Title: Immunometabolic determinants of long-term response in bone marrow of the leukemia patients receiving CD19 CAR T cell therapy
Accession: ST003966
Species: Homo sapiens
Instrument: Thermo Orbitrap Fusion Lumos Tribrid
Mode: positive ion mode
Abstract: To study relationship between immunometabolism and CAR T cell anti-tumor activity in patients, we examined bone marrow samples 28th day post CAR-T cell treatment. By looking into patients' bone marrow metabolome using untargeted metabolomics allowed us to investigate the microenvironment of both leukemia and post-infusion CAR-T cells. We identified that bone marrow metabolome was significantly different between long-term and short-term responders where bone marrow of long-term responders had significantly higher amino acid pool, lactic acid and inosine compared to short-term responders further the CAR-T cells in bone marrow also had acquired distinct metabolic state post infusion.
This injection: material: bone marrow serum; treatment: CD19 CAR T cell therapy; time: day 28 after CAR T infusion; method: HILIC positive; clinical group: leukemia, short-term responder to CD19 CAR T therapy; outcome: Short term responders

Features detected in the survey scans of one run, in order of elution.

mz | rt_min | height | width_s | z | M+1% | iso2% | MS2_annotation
582.424 | 5.46 | 2.4e6 | 3 | 1 | 26 | - |
178.291 | 5.46 | 2.2e6 | 5 | - | - | - |
522.355 | 5.47 | 1.8e8 | 3 | 1 | 28 | - |
314.233 | 5.47 | 7.5e6 | 6 | - | - | - | CAR 10:1, C17H31NO4 [M+H]+
580.408 | 5.47 | 2.1e6 | 3 | 1 | 29 | - |
510.355 | 5.47 | 2.0e7 | 3 | 1 | 31 | 5 |
542.323 | 5.47 | 3.9e6 | 4 | 1 | 29 | - | C26H50NNaO7P+
520.340 | 5.48 | 2.5e8 | 3 | 1 | 28 | - |
578.393 | 5.48 | 3.1e6 | 3 | 1 | 30 | - |
496.340 | 5.49 | 8.9e8 | 3 | 1 | 27 | 5 | LPC 16:0, C24H50NO7P [M+H]+
554.393 | 5.49 | 1.1e7 | 3 | 1 | 30 | - |
178.287 | 5.49 | 5.5e6 | 2 | - | - | - |
74.096 | 5.49 | 3.9e6 | 5 | - | - | - |
508.340 | 5.49 | 2.9e6 | 3 | 1 | 32 | - |
478.329 | 5.49 | 2.6e6 | 3 | - | - | - | C24H49NO6P+
124.084 | 5.49 | 2.2e6 | 2 | - | - | - |
104.107 | 5.49 | 1.9e6 | 6 | - | - | - |
518.323 | 5.50 | 1.3e7 | 3 | 1 | 30 | - | C24H50NNaO7P+
508.376 | 5.50 | 7.2e6 | 3 | 1 | 30 | - |
494.325 | 5.51 | 3.1e7 | 3 | 1 | 26 | - |
512.334 | 5.51 | 1.8e6 | 9 | 1 | 23 | - |
482.360 | 5.52 | 1.4e7 | 2 | 1 | 26 | 5 | LPC O-16:0, C24H52NO6P [M+H]+
482.324 | 5.52 | 1.3e7 | 3 | 1 | 24 | - |
111.055 | 5.53 | 4.3e6 | 14 | - | - | - | C5H7N2O+
468.308 | 5.54 | 2.0e7 | 2 | 1 | 23 | 4 | LPC 14:0, C22H46NO7P [M+H]+
526.292 | 5.55 | 8.2e6 | 2 | 1 | 32 | - | C27H45NO7P+
627.534 | 5.55 | 2.0e6 | 2 | 1 | 48 | 12 | C41H71O4+
502.292 | 5.56 | 1.6e7 | 2 | 1 | 27 | - |
247.144 | 5.56 | 8.2e6 | 6 | 1 | 13 | - | Hypaphorine, C14H18N2O2 [M+H]+
188.071 | 5.56 | 2.6e6 | 6 | 1 | 14 | - |
504.307 | 5.57 | 2.0e6 | 2 | 1 | 29 | - |
480.308 | 5.58 | 1.5e7 | 2 | 1 | 24 | - | C23H47NO7P+
478.293 | 5.59 | 2.1e7 | 3 | 1 | 25 | - |
310.201 | 5.60 | 6.8e6 | 5 | 1 | 18 | 2 | CAR 10:3, C17H27NO4 [M+H]+
454.293 | 5.61 | 8.0e6 | 3 | 1 | 22 | - | LPE 16:0, C21H44NO7P [M+H]+
288.217 | 5.61 | 5.6e6 | 3 | 1 | 16 | 2 |
86.096 | 5.63 | 2.5e6 | 2 | 1 | 10 | - | C5H12N+
86.096 | 5.65 | 4.0e6 | 3 | 1 | 6 | - | C5H12N+
512.334 | 5.68 | 5.0e6 | 4 | 1 | 24 | 4 |
74.096 | 5.71 | 9.5e6 | 13 | 1 | 5 | - |
286.201 | 5.72 | 1.1e7 | 3 | 1 | 15 | 1 | C15H28NO4+
118.123 | 5.72 | 3.0e6 | 19 | - | - | - | C6H16NO+
248.075 | 5.73 | 1.8e6 | 4 | 1 | 8 | - |
74.096 | 5.74 | 8.3e6 | 4 | - | - | - |
130.061 | 5.74 | 6.5e6 | 6 | 1 | 5 | - | C4H8N3O2+
226.094 | 5.74 | 6.1e6 | 5 | 1 | 9 | - | C8H12N5O3+
152.057 | 5.74 | 3.2e6 | 5 | 1 | 6 | - |
158.154 | 5.76 | 2.0e6 | 4 | 1 | 9 | - |
124.087 | 5.76 | 1.9e6 | 11 | 1 | 7 | - | C6H10N3+
414.300 | 5.77 | 1.7e7 | 3 | 1 | 28 | 4 | C26H40NO3+
450.321 | 5.77 | 9.2e6 | 2 | 1 | 26 | 3 | C26H44NO5+
432.311 | 5.77 | 6.7e6 | 3 | 1 | 27 | 4 |
247.167 | 5.77 | 5.7e6 | 14 | 1 | 14 | - |
472.303 | 5.77 | 2.6e6 | 3 | 1 | 33 | 5 |
105.110 | 5.79 | 1.6e7 | 2 | 1 | 2 | - |
104.107 | 5.81 | 3.5e8 | 3 | 1 | 0 | - |
105.110 | 5.82 | 2.0e7 | 2 | 1 | 2 | - |
296.215 | 5.82 | 2.1e6 | 4 | 2 | 35 | - |
190.050 | 5.82 | 2.0e6 | 2 | 1 | 9 | - |
104.107 | 5.83 | 2.4e8 | 2 | 1 | 0 | - |
260.186 | 5.84 | 2.5e6 | 2 | 1 | 15 | - |
140.002 | 5.84 | 1.9e6 | 6 | 1 | 4 | - |
257.150 | 5.89 | 1.8e6 | 3 | 1 | 14 | - | C12H21N2O4+
514.154 | 5.90 | 8.5e6 | 2 | 1 | 22 | 4 |
74.096 | 5.92 | 4.2e6 | 3 | - | - | - |
74.096 | 6.00 | 2.5e6 | 28 | - | - | - |
265.118 | 6.13 | 3.4e7 | 3 | 1 | 15 | 1 | Phenylacetylglutamine, C13H16N2O4 [M+H]+
130.050 | 6.13 | 4.2e6 | 2 | 1 | 5 | - |
132.102 | 6.17 | 2.2e6 | 3 | - | - | - | C6H14NO2+
265.118 | 6.20 | 1.5e7 | 2 | 1 | 14 | 1 | C13H17N2O4+
287.100 | 6.20 | 2.2e6 | 3 | 1 | 11 | - | C13H16N2O4 [M+Na]+
130.050 | 6.20 | 1.9e6 | 2 | - | - | - |
132.102 | 6.23 | 7.0e6 | 4 | 1 | 6 | - |
118.123 | 6.26 | 6.8e6 | 5 | 1 | 6 | - | C6H16NO+
232.154 | 6.31 | 1.0e7 | 5 | 1 | 11 | 1 | C11H22NO4+
245.077 | 6.33 | 3.4e6 | 3 | 1 | 9 | - | C9H13N2O6+
267.059 | 6.34 | 5.8e6 | 3 | 1 | 9 | 1 |
265.177 | 6.38 | 2.7e6 | 13 | 1 | 12 | - |
158.118 | 6.46 | 8.4e6 | 4 | 1 | 9 | - |
137.071 | 6.46 | 6.7e6 | 3 | 1 | 7 | - | 1-Methylnicotinamide, C7H9N2O [M]+
402.111 | 6.46 | 2.2e6 | 8 | 1 | 17 | - | C16H18F2N3O7+
121.084 | 6.50 | 3.0e7 | 2 | - | - | - |
171.113 | 6.51 | 6.9e6 | 5 | 1 | 8 | - |
118.065 | 6.51 | 3.3e6 | 2 | - | - | - |
227.079 | 6.52 | 3.2e6 | 3 | 1 | 12 | - |
167.090 | 6.53 | 9.6e7 | 5 | 1 | 9 | - |
166.086 | 6.53 | 5.5e7 | 5 | - | - | - |
121.084 | 6.53 | 4.8e7 | 5 | 1 | 8 | - |
120.081 | 6.53 | 2.7e7 | 5 | 1 | 2 | 13 |
188.071 | 6.53 | 2.6e7 | 4 | 1 | 10 | 1 |
205.097 | 6.53 | 2.2e7 | 4 | 1 | 13 | 1 | Tryptophan, C11H12N2O2 [M+H]+
104.058 | 6.53 | 5.7e6 | 5 | 1 | 8 | 2 |
118.065 | 6.54 | 3.9e6 | 3 | - | - | - |
103.054 | 6.54 | 3.5e6 | 5 | - | - | - |
84.081 | 6.57 | 2.0e6 | 2 | 1 | 6 | - |
202.119 | 6.58 | 2.7e6 | 7 | 1 | 9 | - | C8H16N3O3+
118.086 | 6.59 | 2.1e7 | 2 | - | - | - |
86.097 | 6.59 | 1.3e7 | 3 | 1 | 7 | - | C5H12N+
159.113 | 6.59 | 3.1e6 | 5 | 1 | 7 | - | C7H15N2O2+
132.102 | 6.60 | 5.4e7 | 6 | 1 | 7 | - |
167.163 | 6.60 | 1.8e7 | 6 | 1 | 8 | 1 |
209.092 | 6.60 | 5.7e6 | 5 | 1 | 12 | - | Kynurenine, C10H12N2O3 [M+H]+
86.096 | 6.61 | 1.6e7 | 5 | 1 | 6 | - | C5H12N+
144.102 | 6.61 | 1.3e7 | 5 | 1 | 7 | - |
203.053 | 6.62 | 2.3e6 | 3 | 1 | 6 | - |
130.086 | 6.63 | 1.2e7 | 7 | 1 | 7 | - | C6H12NO2+
218.139 | 6.64 | 2.3e7 | 3 | 1 | 10 | 1 |
86.097 | 6.64 | 8.3e6 | 3 | - | - | - | C5H12N+
118.086 | 6.68 | 2.4e8 | 5 | 1 | 0 | - |
140.068 | 6.69 | 7.3e6 | 5 | 1 | 5 | - |
176.139 | 6.69 | 2.6e6 | 6 | 1 | 7 | - |
118.086 | 6.71 | 2.0e8 | 2 | 1 | 7 | - |
86.096 | 6.75 | 1.5e7 | 2 | 1 | 7 | - | C5H12N+
130.086 | 6.77 | 1.9e6 | 6 | - | - | - | C6H12NO2+
132.102 | 6.78 | 4.1e7 | 5 | 1 | 7 | - |
86.096 | 6.78 | 1.9e7 | 4 | 1 | 6 | - | C5H12N+
220.108 | 6.78 | 3.1e6 | 7 | 1 | 13 | - | C11H14N3O2+
203.053 | 6.78 | 2.3e6 | 5 | 1 | 7 | - |
106.086 | 6.80 | 5.0e6 | 6 | 1 | 4 | - | Diethanolamine, C4H11NO2 [M+H]+
140.002 | 6.80 | 2.1e6 | 11 | 1 | 5 | - |
89.034 | 6.80 | 1.9e6 | 5 | - | - | - | C2H5N2O2+
144.102 | 6.81 | 1.6e7 | 3 | 1 | 8 | - |
106.086 | 6.82 | 4.8e6 | 2 | 1 | 5 | - | Diethanolamine, C4H11NO2 [M+H]+
84.911 | 6.82 | 6.6e6 | 3 | - | - | - |
86.909 | 6.82 | 2.8e6 | 3 | - | - | - |
156.042 | 6.84 | 6.3e6 | 2 | - | - | - |
112.896 | 6.84 | 3.6e6 | 2 | - | - | - |
208.014 | 6.84 | 2.8e6 | 2 | - | - | - |
112.896 | 6.87 | 3.0e6 | 10 | - | - | - |
234.917 | 6.88 | 2.1e8 | 4 | 1 | 4 | 22 |
332.894 | 6.88 | 2.0e8 | 4 | 1 | 7 | 29 |
136.940 | 6.88 | 1.8e8 | 5 | 1 | 2 | 16 |
430.871 | 6.88 | 3.3e7 | 4 | 1 | 8 | 34 |
528.848 | 6.88 | 2.3e7 | 4 | 1 | 12 | 44 |
626.825 | 6.88 | 8.9e6 | 3 | 1 | 15 | 49 |
336.890 | 6.88 | 6.1e6 | 4 | 1 | 8 | 5 |
238.913 | 6.88 | 3.3e6 | 4 | 1 | 7 | - |
724.802 | 6.88 | 2.2e6 | 3 | 1 | 18 | 68 |
308.850 | 6.88 | 2.1e6 | 6 | 1 | 8 | 57 |
414.897 | 6.91 | 2.3e6 | 6 | - | - | - |
316.920 | 6.92 | 6.8e6 | 7 | - | - | - |
176.875 | 6.92 | 4.3e6 | 8 | - | - | - |
267.111 | 6.93 | 5.9e6 | 3 | 1 | 12 | 7 |
218.943 | 6.93 | 5.9e6 | 8 | 1 | 4 | 13 |
176.011 | 6.93 | 5.8e6 | 3 | 1 | 7 | 6 |
229.155 | 6.95 | 6.7e6 | 9 | 1 | 10 | - | C11H21N2O3+
138.055 | 6.95 | 4.1e6 | 3 | 1 | 7 | - | C7H8NO2+
106.086 | 6.96 | 4.4e6 | 9 | - | - | - | Diethanolamine, C4H11NO2 [M+H]+
118.086 | 6.99 | 2.7e6 | 10 | 1 | 5 | - |
150.058 | 6.99 | 5.9e6 | 5 | 1 | 5 | 5 | Methionine, C5H11NO2S [M+H]+
282.120 | 7.01 | 9.5e6 | 4 | 1 | 11 | 1 |
157.097 | 7.03 | 1.1e7 | 5 | 1 | 7 | - | C7H13N2O2+
199.001 | 7.06 | 1.9e6 | 17 | 1 | 7 | - |
264.159 | 7.07 | 9.9e6 | 15 | 1 | 17 | - | C15H22NO3+
235.180 | 7.07 | 4.4e6 | 66 | - | - | - | C14H23N2O+
242.078 | 7.11 | 2.6e6 | 4 | 1 | 10 | - |
204.122 | 7.12 | 4.2e8 | 4 | 1 | 10 | 1 | C9H18NO4+
85.028 | 7.12 | 6.5e6 | 4 | 1 | 4 | - | C4H5O2+
226.104 | 7.12 | 6.5e6 | 4 | 1 | 9 | - | C9H17NNaO4+
490.152 | 7.15 | 2.4e6 | 4 | 1 | 28 | 5 |
85.028 | 7.15 | 2.1e6 | 2 | - | - | - |
104.070 | 7.18 | 4.5e6 | 6 | 1 | 4 | - |
188.128 | 7.19 | 2.6e6 | 4 | 1 | 9 | - | C9H18NO3+
80.131 | 7.20 | 4.2e6 | 2 | - | - | - |
148.097 | 7.22 | 3.5e6 | 5 | 1 | 7 | - | C6H14NO3+
76.076 | 7.23 | 2.5e7 | 4 | 1 | 3 | - |
219.026 | 7.23 | 4.1e6 | 7 | 1 | 6 | 7 |
80.131 | 7.24 | 4.8e7 | 3 | 1 | 5 | - |
72.081 | 7.24 | 5.7e6 | 3 | 1 | 7 | - |
383.116 | 7.24 | 4.9e6 | 5 | 1 | 12 | 3 |
126.136 | 7.25 | 8.7e7 | 4 | 1 | 6 | 1 |
203.053 | 7.25 | 5.7e7 | 5 | 1 | 6 | 1 |
118.086 | 7.25 | 1.1e7 | 5 | - | - | - |
151.144 | 7.25 | 9.5e6 | 3 | 1 | 7 | - | C6H19N2O2+
80.131 | 7.26 | 5.5e7 | 3 | 1 | 4 | - |
72.081 | 7.27 | 5.4e6 | 2 | 1 | 7 | - |
170.100 | 7.27 | 1.4e8 | 2 | 1 | 5 | 1 |
252.104 | 7.27 | 2.5e7 | 3 | 1 | 7 | - |
162.050 | 7.27 | 1.6e7 | 2 | 1 | 6 | - |
399.214 | 7.27 | 9.2e6 | 2 | - | - | - |
317.212 | 7.27 | 6.2e6 | 2 | - | - | - |
98.058 | 7.27 | 5.8e6 | 2 | - | - | - |
158.067 | 7.27 | 5.7e6 | 4 | - | - | - | C4H8N5O2+
481.217 | 7.27 | 4.8e6 | 2 | - | - | - |
391.164 | 7.27 | 2.4e6 | 2 | - | - | - |
244.053 | 7.27 | 2.4e6 | 2 | - | - | - |
169.094 | 7.27 | 2.4e6 | 2 | - | - | - |
334.107 | 7.28 | 8.9e7 | 2 | 1 | 10 | 2 |
416.110 | 7.28 | 2.0e7 | 2 | 1 | 13 | - |
498.112 | 7.28 | 1.5e7 | 2 | 1 | 14 | - |
326.056 | 7.28 | 1.0e7 | 3 | - | - | - |
116.071 | 7.28 | 9.7e6 | 4 | 1 | 6 | - |
580.116 | 7.28 | 8.5e6 | 3 | - | - | - |
180.049 | 7.28 | 7.2e6 | 5 | - | - | - |
662.118 | 7.28 | 3.1e6 | 2 | - | - | - |
408.059 | 7.28 | 2.0e6 | 3 | - | - | - |
160.035 | 7.29 | 2.1e7 | 3 | 1 | 6 | - |
324.041 | 7.29 | 1.6e7 | 3 | 1 | 9 | - |
202.031 | 7.29 | 6.2e6 | 3 | - | - | - |
242.038 | 7.29 | 4.8e6 | 3 | - | - | - |
488.047 | 7.29 | 4.7e6 | 3 | - | - | - |
406.044 | 7.29 | 4.1e6 | 3 | - | - | - |
284.034 | 7.29 | 3.7e6 | 3 | - | - | - |
178.290 | 7.29 | 2.6e6 | 7 | - | - | - |
570.049 | 7.30 | 2.2e6 | 3 | - | - | - |
186.987 | 7.30 | 2.1e6 | 4 | - | - | - |
178.287 | 7.31 | 2.3e6 | 7 | - | - | - |
135.003 | 7.31 | 1.9e6 | 9 | - | - | - |
187.004 | 7.32 | 3.2e6 | 8 | - | - | - |
761.016 | 7.33 | 1.5e7 | 6 | 1 | 25 | 6 |
515.007 | 7.34 | 1.9e8 | 6 | 1 | 13 | 3 |
679.013 | 7.34 | 2.5e7 | 6 | 1 | 20 | 5 |
720.015 | 7.34 | 2.0e6 | 5 | - | - | - |
268.999 | 7.35 | 1.3e9 | 8 | 1 | 7 | 1 |
186.995 | 7.35 | 5.5e8 | 8 | 1 | 4 | 1 |
351.001 | 7.35 | 3.9e8 | 8 | 1 | 9 | 2 |
104.992 | 7.35 | 2.9e8 | 9 | 1 | 2 | - |
597.011 | 7.35 | 6.5e7 | 6 | 1 | 15 | 4 |
228.011 | 7.35 | 5.8e6 | 2 | - | - | - |
392.017 | 7.35 | 5.0e6 | 2 | - | - | - |
310.014 | 7.35 | 2.0e6 | 2 | - | - | - |
249.992 | 7.35 | 1.8e6 | 2 | - | - | - |
433.005 | 7.36 | 3.6e8 | 6 | 1 | 12 | 2 |
254.983 | 7.36 | 2.8e6 | 8 | - | - | - |
333.992 | 7.37 | 2.6e6 | 2 | - | - | - |
169.986 | 7.37 | 2.1e6 | 3 | - | - | - |
225.035 | 7.40 | 6.6e6 | 3 | 1 | 8 | - |
285.056 | 7.40 | 2.3e6 | 3 | - | - | - |
334.107 | 7.44 | 3.7e6 | 6 | 1 | 9 | - |
338.020 | 7.45 | 2.6e6 | 3 | - | - | - |
174.014 | 7.46 | 2.3e6 | 4 | - | - | - |
256.017 | 7.46 | 2.1e6 | 3 | - | - | - |
80.131 | 7.47 | 2.0e6 | 4 | - | - | - |
353.011 | 7.48 | 1.7e7 | 4 | 1 | 10 | - |
435.013 | 7.48 | 9.4e6 | 4 | 1 | 12 | - |
167.023 | 7.49 | 4.8e7 | 3 | 1 | 5 | 1 |
189.005 | 7.49 | 3.8e7 | 3 | 1 | 4 | 1 |
271.008 | 7.49 | 2.7e7 | 3 | 1 | 7 | 2 |
333.039 | 7.49 | 1.7e7 | 3 | 1 | 9 | 2 |
355.020 | 7.49 | 1.3e7 | 3 | 1 | 8 | - |
311.057 | 7.49 | 1.2e7 | 2 | - | - | - |
437.023 | 7.49 | 3.3e6 | 3 | - | - | - |
499.054 | 7.49 | 2.8e6 | 2 | - | - | - |
521.035 | 7.49 | 2.6e6 | 3 | - | - | - |
249.026 | 7.49 | 2.0e6 | 3 | - | - | - |
433.005 | 7.52 | 4.8e7 | 5 | 1 | 10 | - |
515.007 | 7.52 | 2.1e7 | 5 | 1 | 13 | - |
597.011 | 7.52 | 6.0e6 | 4 | 1 | 17 | - |
334.107 | 7.52 | 2.3e6 | 5 | - | - | - |
679.013 | 7.52 | 2.2e6 | 4 | - | - | - |
148.035 | 7.56 | 4.8e6 | 3 | 1 | 4 | - |
312.041 | 7.56 | 4.5e6 | 3 | 1 | 10 | 13 |
167.023 | 7.59 | 2.1e7 | 2 | 1 | 4 | - |
189.005 | 7.59 | 1.7e7 | 2 | 1 | 4 | - |
271.008 | 7.59 | 1.0e7 | 3 | 1 | 7 | - |
333.039 | 7.59 | 7.9e6 | 2 | - | - | - |
355.020 | 7.59 | 6.8e6 | 2 | - | - | - |
353.011 | 7.59 | 5.7e6 | 3 | 1 | 13 | - |
311.057 | 7.59 | 4.8e6 | 2 | - | - | - |
203.139 | 7.77 | 1.9e6 | 4 | 1 | 7 | - | C9H19N2O3+
141.066 | 7.78 | 2.0e6 | 4 | 1 | 6 | - |
184.094 | 7.94 | 3.3e7 | 4 | 1 | 7 | 1 |
162.113 | 7.95 | 5.1e8 | 4 | 1 | 8 | - | C7H16NO3+
134.019 | 7.96 | 7.6e6 | 5 | 1 | 4 | - |
132.066 | 7.96 | 6.2e6 | 5 | 1 | 6 | - |
90.055 | 7.97 | 1.0e7 | 4 | 1 | 3 | - |
132.077 | 8.01 | 5.6e7 | 3 | 1 | 5 | - | Creatine, C4H9N3O2 [M+H]+
154.059 | 8.01 | 8.6e6 | 3 | 1 | 4 | - |
136.048 | 8.01 | 4.7e6 | 3 | 1 | 4 | - |
176.041 | 8.01 | 4.6e6 | 3 | 1 | 4 | - |
188.103 | 8.02 | 2.7e6 | 5 | 1 | 7 | - | C7H14N3O3+
268.999 | 8.06 | 2.1e6 | 9 | 1 | 6 | - |
144.102 | 8.10 | 2.1e6 | 3 | 1 | 7 | - | C7H14NO2+
118.061 | 8.15 | 4.1e6 | 2 | 1 | 6 | 5 | C3H8N3O2+
229.155 | 8.16 | 5.7e6 | 9 | 1 | 10 | - | C11H21N2O3+
164.029 | 8.16 | 5.3e6 | 7 | 1 | 4 | - |
305.070 | 8.16 | 1.9e6 | 4 | 1 | 8 | - |
120.066 | 8.17 | 1.4e7 | 5 | 1 | 4 | 1 | C4H10NO3+
102.055 | 8.17 | 2.9e6 | 5 | 1 | 4 | - |
74.060 | 8.17 | 2.8e6 | 6 | 1 | 3 | - |
129.066 | 8.19 | 9.2e7 | 4 | 1 | 6 | - | C5H9N2O2+
83.060 | 8.19 | 1.0e7 | 4 | 1 | 5 | - | C4H7N2+
407.165 | 8.19 | 7.4e6 | 2 | 1 | 15 | - |
151.048 | 8.19 | 6.7e6 | 3 | 1 | 5 | - | C5H8N2NaO2+
173.030 | 8.19 | 6.1e6 | 4 | 1 | 5 | - |
160.133 | 8.21 | 4.1e7 | 4 | 1 | 9 | - | C8H18NO2+
104.992 | 8.22 | 2.2e6 | 5 | - | - | - |
217.130 | 8.28 | 3.5e6 | 3 | 1 | 8 | - |
148.043 | 8.28 | 3.4e6 | 3 | - | - | - | C5H10NO2S+
146.118 | 8.31 | 3.6e7 | 4 | 1 | 7 | - | C7H16NO2+
104.992 | 8.38 | 2.0e6 | 8 | - | - | - |
280.092 | 8.46 | 1.7e7 | 2 | 1 | 8 | 1 | Glycero-3-phosphocholine, C8H20NO6P [M+Na]+
197.103 | 8.46 | 9.4e6 | 3 | 1 | 8 | - | C8H13N4O2+
101.071 | 8.46 | 2.2e6 | 2 | 1 | 9 | - | C4H9N2O+
264.119 | 8.46 | 2.0e6 | 3 | - | - | - |
258.110 | 8.47 | 6.0e7 | 2 | 1 | 8 | 1 |
84.044 | 8.47 | 4.6e7 | 2 | 1 | 5 | - | C4H6NO+
147.076 | 8.48 | 3.1e8 | 3 | 1 | 6 | 1 | Glutamine, C5H10N2O3 [M+H]+
130.050 | 8.48 | 2.1e8 | 3 | 1 | 5 | 1 |
101.071 | 8.48 | 4.2e6 | 3 | 1 | 5 | - | C4H9N2O+
148.073 | 8.48 | 2.3e6 | 4 | - | - | - |
84.044 | 8.48 | 4.8e7 | 3 | 1 | 5 | - | C4H6NO+
151.048 | 8.48 | 2.6e6 | 4 | 1 | 6 | - |
169.058 | 8.49 | 2.6e7 | 6 | 1 | 6 | 1 | C5H10N2NaO3+
152.032 | 8.49 | 2.2e6 | 6 | - | - | - |
191.040 | 8.51 | 8.1e6 | 9 | 1 | 5 | - |
359.091 | 8.51 | 3.0e6 | 6 | 1 | 12 | - |
212.101 | 8.52 | 3.9e6 | 3 | 1 | 7 | - |
190.119 | 8.52 | 2.5e6 | 3 | 1 | 7 | - |
106.050 | 8.55 | 3.9e6 | 4 | 1 | 4 | - | SERINE, C3H7NO3 [M+H]+
290.160 | 8.57 | 9.5e6 | 3 | 1 | 14 | 2 | CAR 6:1;O2, C13H23NO6 [M+H]+
155.043 | 8.61 | 5.1e6 | 3 | 1 | 5 | - |
177.025 | 8.61 | 4.2e6 | 4 | 1 | 4 | - |
133.061 | 8.62 | 1.7e7 | 4 | 1 | 5 | 1 |
365.105 | 8.62 | 2.0e6 | 4 | 1 | 12 | - |
229.118 | 8.63 | 4.3e6 | 13 | 1 | 10 | 1 |
177.087 | 8.65 | 3.3e6 | 3 | 1 | 6 | - |
176.103 | 8.67 | 5.5e7 | 3 | 1 | 6 | - | Citrulline, C6H13N3O3 [M+H]+
198.085 | 8.67 | 5.2e7 | 3 | 1 | 7 | 1 |
159.077 | 8.67 | 3.3e7 | 3 | 1 | 7 | 1 |
113.071 | 8.67 | 3.4e6 | 3 | 1 | 5 | - |
373.181 | 8.67 | 2.8e6 | 3 | 1 | 11 | - | C12H26N6NaO6+
220.067 | 8.68 | 5.3e6 | 5 | 1 | 6 | - |
229.130 | 8.68 | 3.4e6 | 3 | 1 | 10 | - |
276.144 | 8.76 | 8.2e6 | 2 | 1 | 13 | - |
262.129 | 8.89 | 7.9e6 | 2 | 1 | 11 | - | CAR 4:1;O2, C11H19NO6 [M+H]+
110.071 | 8.89 | 5.3e6 | 4 | - | - | - | C5H8N3+
170.092 | 8.90 | 3.1e7 | 8 | 1 | 8 | - | 1-Methyl-L-histidine, C7H11N3O2 [M+H]+
274.187 | 8.93 | 1.8e6 | 4 | 1 | 11 | - |
148.060 | 8.94 | 2.8e7 | 3 | 1 | 5 | - | glutamic acid, C5H9NO4 [M+H]+
130.050 | 8.94 | 6.7e6 | 3 | 1 | 5 | - |
84.044 | 8.94 | 3.9e6 | 3 | 1 | 5 | - | C4H6NO+
192.024 | 8.94 | 2.2e6 | 2 | - | - | - |
203.150 | 8.98 | 2.5e7 | 6 | 1 | 9 | - | C8H19N4O2+
156.077 | 8.99 | 4.2e7 | 13 | 1 | 7 | - | histidine, C6H9N3O2 [M+H]+
110.071 | 8.99 | 8.9e6 | 12 | 1 | 5 | - | C5H8N3+
272.018 | 9.00 | 5.1e6 | 18 | - | - | - |
274.013 | 9.00 | 2.0e6 | 18 | 1 | 10 | - |
176.067 | 9.02 | 8.7e6 | 2 | 1 | 5 | - | Guanidinosuccinate, C5H9N3O4 [M+H]+
355.012 | 9.05 | 9.7e6 | 2 | 1 | 10 | 55 |
359.007 | 9.05 | 3.4e6 | 3 | 1 | 12 | - |
111.055 | 9.06 | 3.3e6 | 13 | 1 | 5 | - | C5H7N2O+
249.108 | 9.08 | 1.9e6 | 2 | - | - | - |
188.139 | 9.09 | 1.4e7 | 3 | 1 | 9 | - | NIL, C8H17N3O2 [M+H]+
603.791 | 9.09 | 5.6e6 | 2 | 2 | 58 | - |
350.015 | 9.09 | 2.0e6 | 3 | - | - | - |
346.009 | 9.10 | 2.6e7 | 5 | 1 | 12 | 2 |
302.020 | 9.10 | 3.0e6 | 5 | 1 | 10 | - |
367.991 | 9.10 | 2.5e6 | 6 | 1 | 12 | - |
175.144 | 9.13 | 5.0e6 | 4 | 1 | 7 | - | N6,N6-Dimethyllysine, C8H18N2O2 [M+H]+
205.082 | 9.13 | 3.8e6 | 3 | 1 | 6 | - | Glutamylglycine, C7H12N2O5 [M+H]+
174.124 | 9.14 | 5.7e6 | 4 | 1 | 7 | - | NIO, C7H15N3O2 [M+H]+
161.128 | 9.16 | 1.2e7 | 5 | 1 | 8 | - | N-Methyllysine, C7H16N2O2 [M+H]+
189.160 | 9.16 | 4.0e6 | 6 | 1 | 9 | - | Nepsilon,nepsilon,nepsilon-trimethyllysine, C9H20N2O2 [M+H]+
191.066 | 9.17 | 1.9e6 | 2 | 1 | 6 | - |
276.119 | 9.18 | 1.8e7 | 2 | 1 | 10 | 2 | C10H18N3O6+
298.101 | 9.18 | 2.8e6 | 2 | 1 | 11 | - |
733.331 | 9.22 | 3.4e6 | 2 | 2 | 77 | - |
282.058 | 9.23 | 5.4e6 | 3 | 1 | 8 | 7 | C8H16N3O4S2+
175.119 | 9.25 | 1.7e8 | 3 | 1 | 7 | - |
197.101 | 9.25 | 3.3e6 | 3 | 1 | 5 | - |
176.116 | 9.25 | 2.1e6 | 3 | 1 | 6 | - |
130.097 | 9.27 | 9.1e6 | 5 | 1 | 5 | - | C5H12N3O+
127.098 | 9.27 | 2.4e6 | 5 | 1 | 5 | 29 | C5H11N4+
147.113 | 9.28 | 3.6e7 | 5 | 1 | 0 | - |
130.086 | 9.28 | 1.4e7 | 6 | 1 | 6 | - |
148.116 | 9.28 | 2.3e6 | 5 | - | - | - |
84.081 | 9.29 | 7.8e6 | 2 | 1 | 6 | - |
84.081 | 9.31 | 7.9e6 | 6 | - | - | - |
102.091 | 9.32 | 2.6e6 | 7 | 1 | 6 | - | C5H12NO+
133.097 | 9.33 | 1.8e7 | 5 | 1 | 6 | - |
116.071 | 9.33 | 1.7e7 | 2 | 1 | 5 | 1 | C5H10NO2+
115.087 | 9.33 | 5.1e6 | 5 | 1 | 5 | - | C5H11N2O+
170.092 | 9.33 | 5.0e6 | 17 | 1 | 8 | - |
116.071 | 9.35 | 1.4e7 | 2 | 1 | 6 | 1 | C5H10NO2+
140.002 | 9.40 | 1.9e6 | 8 | - | - | - |
298.053 | 9.42 | 1.6e7 | 3 | 1 | 8 | 8 |
320.035 | 9.42 | 4.3e6 | 3 | 1 | 8 | 9 |
241.031 | 9.43 | 6.2e7 | 4 | 1 | 6 | 8 |
156.077 | 9.43 | 1.6e7 | 15 | 1 | 7 | 1 | histidine, C6H9N3O2 [M+H]+
110.071 | 9.43 | 3.5e6 | 14 | 1 | 6 | - | C5H8N3+
263.013 | 9.44 | 6.0e6 | 5 | 1 | 6 | 9 |
370.074 | 9.49 | 4.6e6 | 2 | 1 | 11 | 7 |
165.051 | 9.80 | 4.7e7 | 11 | 1 | 2 | 14 |
124.024 | 9.80 | 1.3e7 | 11 | 1 | 4 | 14 |
142.035 | 9.80 | 1.1e7 | 11 | 1 | 4 | 14 |
184.046 | 9.80 | 8.9e6 | 12 | 1 | 11 | 14 |
266.036 | 9.80 | 8.2e6 | 7 | 1 | 26 | 24 |
284.047 | 9.80 | 5.4e6 | 8 | 1 | 27 | 29 |
166.052 | 9.80 | 4.7e6 | 12 | 1 | 13 | 11 |
307.063 | 9.80 | 4.5e6 | 7 | 1 | 30 | 25 |
267.048 | 9.80 | 3.6e6 | 11 | - | - | - |
183.062 | 9.80 | 2.4e6 | 12 | 1 | 14 | 17 |
368.033 | 9.80 | 2.1e6 | 7 | - | - | - |
202.056 | 9.80 | 1.8e6 | 11 | 1 | 7 | 7 |
158.013 | 10.21 | 3.7e6 | 4 | 1 | 5 | - |
297.991 | 10.21 | 2.6e6 | 14 | 1 | 8 | - |
140.002 | 10.22 | 2.1e7 | 19 | 1 | 4 | 1 |
181.029 | 10.22 | 1.1e7 | 19 | 1 | 7 | 1 |
200.023 | 10.22 | 4.3e6 | 21 | 1 | 6 | 2 |
